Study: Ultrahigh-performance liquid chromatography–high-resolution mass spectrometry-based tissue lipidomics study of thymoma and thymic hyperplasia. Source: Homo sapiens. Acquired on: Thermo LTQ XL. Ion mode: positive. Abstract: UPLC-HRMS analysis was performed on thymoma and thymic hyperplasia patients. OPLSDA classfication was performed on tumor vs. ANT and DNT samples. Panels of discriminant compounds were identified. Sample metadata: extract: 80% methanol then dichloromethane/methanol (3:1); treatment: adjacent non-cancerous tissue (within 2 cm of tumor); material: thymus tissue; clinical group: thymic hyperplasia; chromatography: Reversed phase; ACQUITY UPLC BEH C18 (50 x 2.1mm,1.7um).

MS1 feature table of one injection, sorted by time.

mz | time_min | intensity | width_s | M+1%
758.867 | 7.19 | 4.8e3 | 9 | -
198.714 | 7.19 | 4.7e3 | 7 | -
759.179 | 7.19 | 4.5e3 | 5 | -
758.283 | 7.19 | 4.3e3 | 11 | 41
1172.325 | 7.19 | 3.9e3 | 6 | 120
759.776 | 7.19 | 3.9e3 | 10 | -
874.535 | 7.21 | 3.0e4 | 13 | 40
189.645 | 7.21 | 1.6e4 | 16 | 14
196.840 | 7.21 | 1.3e4 | 11 | -
942.522 | 7.21 | 9.6e3 | 10 | -
846.539 | 7.21 | 8.0e3 | 15 | 50
189.895 | 7.21 | 7.7e3 | 16 | -
1008.513 | 7.21 | 7.5e3 | 16 | -
189.770 | 7.21 | 6.8e3 | 11 | -
758.325 | 7.21 | 5.8e3 | 10 | 84
758.860 | 7.21 | 5.7e3 | 9 | 81
758.259 | 7.21 | 5.6e3 | 12 | 77
758.970 | 7.21 | 5.5e3 | 6 | 144
937.603 | 7.21 | 5.0e3 | 11 | -
759.389 | 7.21 | 5.0e3 | 10 | 106
758.183 | 7.21 | 4.4e3 | 7 | 65
758.172 | 7.21 | 3.7e3 | 9 | -
759.323 | 7.21 | 3.6e3 | 8 | 66
777.539 | 7.21 | 3.5e3 | 13 | -
759.291 | 7.21 | 3.4e3 | 4 | 116
759.635 | 7.22 | 1.6e4 | 14 | 27
564.533 | 7.22 | 1.1e4 | 11 | 29
759.669 | 7.22 | 9.6e3 | 14 | -
794.050 | 7.22 | 8.0e3 | 9 | -
198.720 | 7.22 | 7.8e3 | 11 | -
758.274 | 7.22 | 5.8e3 | 13 | 103
429.125 | 7.22 | 5.5e3 | 20 | -
758.305 | 7.22 | 5.0e3 | 9 | 66
717.588 | 7.22 | 4.8e3 | 12 | 47
758.935 | 7.22 | 4.7e3 | 10 | 109
759.401 | 7.22 | 4.5e3 | 14 | 115
759.859 | 7.22 | 3.6e3 | 9 | -
888.587 | 7.22 | 3.5e3 | 12 | -
759.132 | 7.22 | 3.5e3 | 8 | 160
759.173 | 7.22 | 3.4e3 | 13 | -
758.162 | 7.22 | 3.3e3 | 8 | -
758.622 | 7.24 | 3.4e4 | 11 | 49
781.551 | 7.24 | 1.7e4 | 17 | -
758.492 | 7.24 | 1.5e4 | 15 | 64
758.297 | 7.24 | 6.5e3 | 14 | -
758.895 | 7.24 | 5.1e3 | 14 | 73
758.233 | 7.24 | 4.5e3 | 13 | 134
758.243 | 7.24 | 4.3e3 | 13 | 140
758.916 | 7.24 | 4.1e3 | 7 | 106
757.571 | 7.24 | 3.4e3 | 7 | -
283.741 | 7.26 | 1.0e4 | 22 | -
758.707 | 7.26 | 9.6e3 | 5 | -
758.330 | 7.26 | 7.4e3 | 6 | 66
198.723 | 7.26 | 6.9e3 | 14 | -
785.628 | 7.26 | 6.0e3 | 12 | -
943.527 | 7.26 | 4.3e3 | 13 | -
759.368 | 7.26 | 4.0e3 | 9 | -
745.629 | 7.27 | 1.7e4 | 10 | 43
836.539 | 7.27 | 1.1e4 | 17 | 61
690.505 | 7.27 | 6.2e3 | 12 | 38
742.574 | 7.27 | 4.7e3 | 11 | -
785.533 | 7.27 | 4.3e3 | 9 | -
758.609 | 7.29 | 3.7e4 | 6 | -
806.563 | 7.29 | 7.5e3 | 19 | -
758.827 | 7.29 | 4.6e3 | 8 | -
783.068 | 7.29 | 4.5e3 | 8 | -
759.746 | 7.29 | 3.7e3 | 12 | -
759.450 | 7.29 | 3.5e3 | 5 | -
180.080 | 7.29 | 3.5e3 | 22 | -
522.595 | 7.31 | 5.0e4 | 10 | 29
785.612 | 7.31 | 8.9e3 | 11 | -
198.727 | 7.31 | 7.3e3 | 8 | -
273.493 | 7.31 | 6.2e3 | 11 | -
196.148 | 7.31 | 4.2e3 | 14 | -
196.842 | 7.32 | 1.0e4 | 10 | -
784.645 | 7.34 | 6.2e3 | 15 | -
784.513 | 7.34 | 5.3e3 | 16 | 49
900.550 | 7.34 | 5.0e3 | 10 | -
785.548 | 7.34 | 4.7e3 | 8 | -
658.539 | 7.34 | 4.3e3 | 8 | -
617.939 | 7.34 | 3.3e3 | 7 | -
118.086 | 7.36 | 6.9e4 | 5 | -
792.586 | 7.36 | 8.2e3 | 12 | -
784.520 | 7.36 | 6.6e3 | 7 | 39
794.874 | 7.36 | 4.0e3 | 9 | -
784.486 | 7.37 | 3.4e3 | 10 | -
115.122 | 7.41 | 5.4e4 | 17 | -
793.589 | 7.41 | 5.0e3 | 11 | -
198.717 | 7.41 | 4.1e3 | 9 | -
682.360 | 7.42 | 3.8e3 | 51 | -
541.536 | 7.44 | 5.9e3 | 13 | -
818.602 | 7.46 | 7.6e3 | 12 | 58
705.565 | 7.46 | 4.7e3 | 5 | -
579.580 | 7.46 | 4.4e3 | 12 | 35
705.619 | 7.46 | 3.5e3 | 15 | -
115.122 | 7.50 | 6.1e4 | 5 | -
540.533 | 7.50 | 1.6e4 | 14 | -
196.840 | 7.50 | 5.9e3 | 10 | -
758.545 | 7.51 | 5.7e3 | 5 | -
139.122 | 7.53 | 2.8e4 | 68 | -
798.597 | 7.53 | 1.9e4 | 12 | 44
430.407 | 7.53 | 1.3e4 | 47 | -
100.512 | 7.55 | 2.6e4 | 11 | -
530.345 | 7.55 | 1.8e4 | 61 | 26
932.618 | 7.55 | 1.5e4 | 14 | 47
100.623 | 7.55 | 1.1e4 | 9 | -
150.112 | 7.55 | 6.2e3 | 61 | -
887.560 | 7.55 | 4.6e3 | 13 | 57
102.125 | 7.55 | 3.6e3 | 7 | -
174.160 | 7.57 | 7.2e4 | 10 | -
524.501 | 7.57 | 1.4e4 | 12 | 27
860.613 | 7.57 | 7.4e3 | 12 | 48
684.554 | 7.57 | 6.9e3 | 18 | 42
909.543 | 7.57 | 6.3e3 | 9 | -
824.613 | 7.57 | 4.3e3 | 13 | 43
957.524 | 7.59 | 5.1e3 | 12 | -
569.558 | 7.59 | 5.0e3 | 11 | 36
748.525 | 7.59 | 4.3e3 | 15 | 62
494.564 | 7.61 | 1.4e4 | 13 | 33
632.606 | 7.62 | 4.0e3 | 29 | -
275.277 | 7.62 | 3.8e3 | 46 | -
572.486 | 7.64 | 1.2e4 | 38 | 41
131.117 | 7.64 | 4.3e3 | 72 | -
132.101 | 7.66 | 6.8e4 | 58 | -
436.341 | 7.66 | 6.6e4 | 61 | -
115.122 | 7.66 | 6.4e4 | 17 | -
792.551 | 7.66 | 2.1e4 | 12 | 36
766.571 | 7.66 | 1.4e4 | 9 | 36
141.138 | 7.66 | 1.1e4 | 64 | -
159.149 | 7.66 | 5.8e3 | 48 | -
196.154 | 7.66 | 5.3e3 | 62 | -
470.418 | 7.66 | 3.7e3 | 14 | -
717.589 | 7.70 | 6.8e4 | 11 | 31
130.158 | 7.71 | 1.8e4 | 68 | -
784.622 | 7.71 | 7.6e3 | 12 | 45
785.619 | 7.71 | 4.5e3 | 8 | -
198.723 | 7.71 | 4.5e3 | 15 | -
785.557 | 7.71 | 4.4e3 | 15 | -
184.180 | 7.73 | 1.4e4 | 65 | -
196.839 | 7.73 | 6.2e3 | 7 | -
762.525 | 7.75 | 5.8e3 | 22 | -
638.605 | 7.77 | 5.1e3 | 15 | 49
710.570 | 7.79 | 2.8e4 | 11 | 41
331.339 | 7.79 | 4.3e3 | 104 | -
682.538 | 7.81 | 1.3e4 | 13 | 40
272.937 | 7.81 | 3.5e3 | 60 | -
661.641 | 7.83 | 6.6e3 | 55 | -
746.567 | 7.84 | 5.5e4 | 12 | 35
796.583 | 7.84 | 4.7e4 | 12 | -
812.540 | 7.84 | 1.9e4 | 23 | 47
256.175 | 7.84 | 4.9e3 | 28 | -
798.586 | 7.84 | 3.9e3 | 15 | -
115.122 | 7.86 | 7.0e4 | 24 | -
838.555 | 7.86 | 9.0e3 | 16 | 50
116.106 | 7.88 | 1.8e4 | 89 | -
692.556 | 7.88 | 5.9e3 | 14 | 40
614.187 | 7.88 | 4.4e3 | 11 | -
797.586 | 7.90 | 2.2e4 | 11 | -
768.574 | 7.90 | 2.0e4 | 6 | 49
740.543 | 7.90 | 1.3e4 | 12 | 41
748.572 | 7.90 | 3.5e3 | 19 | -
880.587 | 7.92 | 7.5e3 | 12 | 56
198.724 | 7.92 | 4.3e3 | 19 | -
822.596 | 7.92 | 3.8e3 | 17 | 76
568.547 | 7.93 | 2.5e4 | 10 | 41
568.582 | 7.93 | 2.4e4 | 14 | 37
610.163 | 7.93 | 6.6e3 | 9 | 57
610.203 | 7.93 | 5.8e3 | 11 | 57
568.622 | 7.93 | 5.0e3 | 14 | -
145.169 | 7.95 | 6.3e4 | 40 | -
100.111 | 7.95 | 2.0e4 | 67 | -
638.213 | 7.97 | 1.5e4 | 12 | 44
142.143 | 7.97 | 4.1e3 | 14 | -
198.721 | 7.99 | 4.6e3 | 25 | -
634.538 | 7.99 | 4.5e3 | 15 | 44
615.175 | 7.99 | 3.4e3 | 17 | -
143.154 | 8.00 | 1.2e4 | 67 | -
800.612 | 8.02 | 7.9e3 | 16 | 45
886.628 | 8.02 | 6.5e3 | 14 | 58
568.509 | 8.02 | 3.9e3 | 4 | -
634.621 | 8.02 | 3.4e3 | 26 | -
718.571 | 8.06 | 9.7e3 | 26 | 33
172.133 | 8.06 | 6.1e3 | 47 | -
568.535 | 8.06 | 6.0e3 | 7 | -
838.618 | 8.06 | 3.8e3 | 13 | -
836.613 | 8.08 | 2.1e4 | 14 | -
797.609 | 8.08 | 3.4e3 | 18 | -
742.571 | 8.09 | 2.4e4 | 15 | -
240.180 | 8.11 | 5.2e3 | 32 | -
324.216 | 8.13 | 2.5e4 | 58 | -
104.106 | 8.13 | 1.8e4 | 85 | -
502.291 | 8.13 | 1.2e4 | 13 | -
632.522 | 8.13 | 6.3e3 | 22 | -
156.149 | 8.13 | 6.0e3 | 37 | -
145.169 | 8.15 | 6.4e4 | 39 | 4
782.567 | 8.15 | 3.5e4 | 13 | 38
743.574 | 8.15 | 1.0e4 | 14 | -
660.554 | 8.15 | 1.0e4 | 21 | 49
522.595 | 8.15 | 9.4e3 | 52 | 37
584.522 | 8.15 | 5.0e3 | 16 | -
374.361 | 8.15 | 4.1e3 | 66 | -
660.638 | 8.17 | 1.4e4 | 58 | -
125.107 | 8.19 | 2.1e4 | 73 | -
356.351 | 8.19 | 3.4e3 | 23 | -
144.101 | 8.22 | 8.5e3 | 44 | -
115.122 | 8.24 | 7.0e4 | 38 | 5
141.113 | 8.24 | 9.6e3 | 85 | -
600.517 | 8.24 | 9.1e3 | 12 | -
567.580 | 8.24 | 4.6e3 | 12 | -
139.050 | 8.24 | 4.0e3 | 15 | -
325.219 | 8.24 | 3.6e3 | 26 | -
522.522 | 8.26 | 1.2e4 | 9 | 34
821.622 | 8.26 | 4.1e3 | 26 | -
198.708 | 8.26 | 3.7e3 | 24 | -
724.525 | 8.28 | 3.1e4 | 14 | 39
798.597 | 8.32 | 6.8e3 | 22 | -
792.550 | 8.33 | 8.3e3 | 15 | 53
820.618 | 8.33 | 5.8e3 | 25 | -
751.543 | 8.35 | 6.1e3 | 18 | -
182.165 | 8.35 | 6.1e3 | 90 | -
768.552 | 8.37 | 3.6e4 | 14 | -
604.579 | 8.37 | 4.4e3 | 12 | -
708.459 | 8.39 | 7.0e3 | 5 | -
709.561 | 8.39 | 3.8e3 | 18 | -
708.383 | 8.39 | 3.4e3 | 13 | -
268.300 | 8.40 | 1.5e4 | 12 | 15
709.549 | 8.40 | 1.0e4 | 18 | -
708.601 | 8.40 | 5.0e3 | 17 | -
311.330 | 8.40 | 4.7e3 | 10 | -
608.378 | 8.40 | 4.5e3 | 18 | -
799.601 | 8.40 | 3.3e3 | 22 | -
764.572 | 8.42 | 3.5e4 | 16 | -
769.554 | 8.42 | 1.6e4 | 15 | 25
750.540 | 8.42 | 1.3e4 | 15 | -
708.464 | 8.42 | 9.8e3 | 10 | -
607.362 | 8.42 | 7.9e3 | 7 | -
775.551 | 8.42 | 7.8e3 | 17 | -
708.422 | 8.42 | 5.4e3 | 11 | -
708.590 | 8.42 | 5.2e3 | 16 | -
175.163 | 8.42 | 5.2e3 | 40 | -
774.539 | 8.42 | 3.3e3 | 19 | -
754.535 | 8.44 | 2.1e4 | 12 | 39
731.488 | 8.44 | 9.3e3 | 15 | -
495.233 | 8.44 | 7.3e3 | 14 | -
177.130 | 8.44 | 5.6e3 | 18 | -
808.617 | 8.44 | 5.5e3 | 19 | 30
722.523 | 8.44 | 4.1e3 | 16 | -
552.305 | 8.44 | 3.7e3 | 15 | -
269.283 | 8.44 | 3.6e3 | 11 | -
152.443 | 8.45 | 3.0e4 | 9 | -
551.295 | 8.45 | 7.7e3 | 15 | 58
776.554 | 8.45 | 6.3e3 | 16 | -
753.538 | 8.45 | 4.2e3 | 16 | -
152.331 | 8.47 | 3.3e4 | 9 | -
685.433 | 8.47 | 1.2e4 | 15 | 47
837.617 | 8.47 | 1.1e4 | 15 | 30
906.603 | 8.47 | 1.0e4 | 9 | 45
773.535 | 8.47 | 9.4e3 | 20 | -
608.370 | 8.47 | 9.1e3 | 10 | 25
751.550 | 8.47 | 6.9e3 | 9 | -
607.377 | 8.47 | 6.8e3 | 13 | -
198.714 | 8.47 | 5.5e3 | 22 | -
152.554 | 8.47 | 4.9e3 | 9 | -
766.578 | 8.47 | 4.2e3 | 8 | -
701.408 | 8.47 | 3.9e3 | 13 | -
744.555 | 8.47 | 3.3e3 | 15 | -
708.483 | 8.49 | 2.8e4 | 11 | 45
708.547 | 8.49 | 2.1e4 | 18 | -
680.454 | 8.49 | 1.5e4 | 10 | 47
680.513 | 8.49 | 1.1e4 | 11 | 44
777.566 | 8.49 | 1.1e4 | 18 | -
807.613 | 8.49 | 1.1e4 | 15 | -
708.557 | 8.49 | 9.5e3 | 19 | -
681.503 | 8.49 | 7.8e3 | 10 | -
709.471 | 8.49 | 6.7e3 | 15 | -
747.613 | 8.49 | 6.7e3 | 9 | -
708.436 | 8.49 | 6.7e3 | 12 | -
495.225 | 8.49 | 6.4e3 | 17 | 47
790.546 | 8.49 | 6.4e3 | 28 | -
708.573 | 8.49 | 6.3e3 | 18 | 45
680.439 | 8.49 | 5.9e3 | 14 | 69
495.241 | 8.49 | 5.2e3 | 9 | -
721.503 | 8.49 | 4.5e3 | 13 | -
429.148 | 8.49 | 4.4e3 | 13 | -
664.438 | 8.49 | 3.8e3 | 10 | -
617.971 | 8.49 | 3.8e3 | 13 | -
680.431 | 8.49 | 3.7e3 | 9 | -
708.408 | 8.49 | 3.6e3 | 16 | -
582.507 | 8.50 | 2.8e4 | 11 | 32
384.934 | 8.50 | 8.7e3 | 78 | -
752.535 | 8.50 | 7.5e3 | 16 | -
551.305 | 8.50 | 6.1e3 | 15 | -
710.537 | 8.50 | 5.5e3 | 6 | -
732.492 | 8.50 | 4.3e3 | 16 | -
356.939 | 8.50 | 4.2e3 | 28 | -
745.612 | 8.50 | 3.7e3 | 8 | -
708.610 | 8.50 | 3.6e3 | 14 | -
610.538 | 8.52 | 2.7e4 | 14 | 35
765.575 | 8.52 | 1.6e4 | 18 | -
658.539 | 8.54 | 2.8e4 | 14 | 44
478.291 | 8.54 | 1.4e4 | 15 | 37
708.464 | 8.54 | 7.5e3 | 8 | -
779.583 | 8.54 | 4.3e3 | 18 | -
709.452 | 8.54 | 3.7e3 | 10 | -
720.606 | 8.54 | 3.5e3 | 12 | -
118.086 | 8.55 | 7.3e4 | 5 | -
196.836 | 8.55 | 7.8e3 | 7 | -
496.237 | 8.55 | 4.6e3 | 10 | -
862.628 | 8.55 | 3.6e3 | 28 | -
686.570 | 8.57 | 2.8e4 | 12 | 43
294.981 | 8.57 | 4.5e3 | 19 | -
747.597 | 8.57 | 4.3e3 | 13 | -
111.055 | 8.57 | 3.3e3 | 51 | -
778.570 | 8.59 | 5.4e3 | 21 | -
744.622 | 8.59 | 3.3e3 | 8 | -
551.301 | 8.61 | 8.9e3 | 3 | -
712.585 | 8.62 | 1.9e4 | 9 | 42
684.554 | 8.62 | 1.6e4 | 12 | 43
103.122 | 8.62 | 8.8e3 | 6 | -
719.603 | 8.62 | 5.9e3 | 10 | -
205.085 | 8.62 | 5.1e3 | 12 | -
436.341 | 8.64 | 4.2e4 | 14 | -
794.567 | 8.64 | 4.2e3 | 17 | -
118.086 | 8.66 | 7.4e4 | 6 | -
838.555 | 8.68 | 5.4e3 | 14 | -
727.547 | 8.69 | 5.5e3 | 24 | -
198.714 | 8.71 | 5.4e3 | 25 | -
551.300 | 8.71 | 5.0e3 | 11 | -
538.542 | 8.71 | 3.5e3 | 6 | -
611.607 | 8.73 | 4.2e3 | 10 | 58
752.555 | 8.75 | 2.2e4 | 13 | 42
726.543 | 8.75 | 1.2e4 | 25 | -
700.527 | 8.76 | 3.0e4 | 13 | 42
520.507 | 8.76 | 2.8e4 | 11 | 31
734.353 | 8.76 | 5.9e3 | 16 | 72
194.060 | 8.76 | 5.1e3 | 21 | -
196.837 | 8.78 | 1.3e4 | 20 | -
560.499 | 8.78 | 5.3e3 | 12 | -
1076.027 | 8.78 | 4.3e3 | 10 | -
735.538 | 8.80 | 2.8e4 | 16 | 35
734.460 | 8.80 | 1.3e4 | 15 | 58
822.540 | 8.80 | 7.6e3 | 15 | 47
918.521 | 8.80 | 6.7e3 | 13 | -
736.886 | 8.80 | 5.0e3 | 16 | -
734.846 | 8.80 | 4.7e3 | 7 | -
794.847 | 8.80 | 4.6e3 | 7 | -
734.335 | 8.80 | 4.4e3 | 11 | 134
839.560 | 8.80 | 3.4e3 | 15 | -
734.506 | 8.81 | 2.9e4 | 14 | -
734.486 | 8.81 | 1.7e4 | 14 | 48
757.552 | 8.81 | 1.3e4 | 15 | -
851.538 | 8.81 | 1.0e4 | 16 | -
734.821 | 8.81 | 8.5e3 | 10 | 34
734.310 | 8.81 | 6.1e3 | 12 | 88
734.852 | 8.81 | 6.1e3 | 12 | 70
984.514 | 8.81 | 5.0e3 | 12 | 60
734.277 | 8.81 | 4.8e3 | 9 | -
734.878 | 8.81 | 4.4e3 | 13 | -
735.389 | 8.81 | 4.4e3 | 12 | -
736.521 | 8.81 | 4.0e3 | 13 | -
913.603 | 8.81 | 3.8e3 | 7 | -
495.236 | 8.81 | 3.4e3 | 12 | -
734.497 | 8.83 | 1.7e4 | 16 | 72
734.672 | 8.83 | 1.7e4 | 18 | 38
735.501 | 8.83 | 8.1e3 | 15 | 42
734.796 | 8.83 | 6.5e3 | 10 | -
183.770 | 8.83 | 5.7e3 | 11 | -
734.868 | 8.83 | 4.9e3 | 8 | 87
734.935 | 8.83 | 4.3e3 | 8 | 144
733.567 | 8.83 | 3.9e3 | 11 | -
734.192 | 8.83 | 3.8e3 | 9 | -
609.527 | 8.85 | 2.8e4 | 22 | 17
760.545 | 8.85 | 1.4e4 | 7 | -
799.601 | 8.85 | 5.7e3 | 15 | -
734.917 | 8.85 | 4.9e3 | 7 | 106
772.521 | 8.85 | 4.5e3 | 18 | -
735.021 | 8.85 | 4.0e3 | 8 | -
338.341 | 8.85 | 3.8e3 | 8 | -
852.627 | 8.85 | 3.8e3 | 21 | -
745.556 | 8.85 | 3.7e3 | 14 | 131
756.549 | 8.86 | 3.6e4 | 14 | -
814.555 | 8.86 | 2.9e4 | 23 | 47
850.534 | 8.86 | 1.9e4 | 16 | -
183.645 | 8.86 | 1.6e4 | 18 | 17
198.719 | 8.86 | 7.0e3 | 11 | -
890.527 | 8.86 | 6.0e3 | 13 | 43
734.838 | 8.86 | 5.2e3 | 6 | -
640.621 | 8.86 | 4.9e3 | 19 | -
735.726 | 8.86 | 4.3e3 | 15 | -
732.591 | 8.86 | 4.1e3 | 10 | -
919.527 | 8.86 | 3.7e3 | 14 | -
771.573 | 8.86 | 3.7e3 | 13 | -
196.834 | 8.88 | 1.4e4 | 9 | -
283.741 | 8.88 | 1.2e4 | 28 | -
760.478 | 8.88 | 7.3e3 | 5 | -
734.786 | 8.88 | 6.9e3 | 11 | 67
183.895 | 8.88 | 6.6e3 | 18 | -
735.435 | 8.88 | 6.5e3 | 11 | -
734.299 | 8.88 | 5.4e3 | 12 | 99
734.953 | 8.88 | 4.4e3 | 10 | 114
